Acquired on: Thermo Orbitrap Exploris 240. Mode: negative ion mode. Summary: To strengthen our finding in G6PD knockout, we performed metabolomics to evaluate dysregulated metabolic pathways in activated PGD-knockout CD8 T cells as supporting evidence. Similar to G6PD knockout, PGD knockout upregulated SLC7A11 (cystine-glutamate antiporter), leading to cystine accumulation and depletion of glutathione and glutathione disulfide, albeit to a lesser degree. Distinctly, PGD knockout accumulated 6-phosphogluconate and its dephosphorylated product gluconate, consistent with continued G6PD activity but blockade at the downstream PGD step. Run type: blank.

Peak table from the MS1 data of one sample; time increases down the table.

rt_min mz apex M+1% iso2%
6.55 213.015 4.6e3 - -
6.55 406.867 3.5e3 - -
6.58 220.902 3.4e4 - -
6.58 281.249 2.7e4 19 -
6.58 206.976 2.7e4 - -
6.58 222.899 1.8e4 - -
6.58 208.973 1.6e4 - -
6.58 288.871 1.5e4 - -
6.58 197.960 5.7e3 - -
6.58 270.850 5.6e3 - -
6.58 248.803 5.3e3 - -
6.58 299.202 5.1e3 - -
6.58 353.199 4.7e3 - -
6.58 180.879 4.0e3 - -
6.58 328.864 3.7e3 - -
6.58 200.917 3.3e3 - -
6.61 135.929 1.6e4 - -
6.61 119.952 1.4e4 - -
6.61 207.945 1.1e4 - -
6.61 391.288 1.1e4 - -
6.61 159.887 9.8e3 - -
6.61 202.955 9.7e3 - -
6.61 178.880 9.3e3 - -
6.61 352.845 8.2e3 - -
6.61 189.140 6.4e3 - -
6.61 137.927 5.9e3 - -
6.61 329.883 5.2e3 - -
6.61 255.197 4.6e3 - -
6.61 183.139 4.4e3 - -
6.61 161.885 4.0e3 - -
6.61 274.716 3.3e3 - -
6.64 181.917 2.8e4 - -
6.64 269.890 2.3e4 - -
6.64 271.888 2.1e4 - -
6.64 116.900 8.2e3 - -
6.64 281.151 7.3e3 - -
6.64 302.848 7.1e3 - -
6.64 199.038 5.9e3 - -
6.64 230.828 5.8e3 - -
6.64 228.830 5.4e3 - -
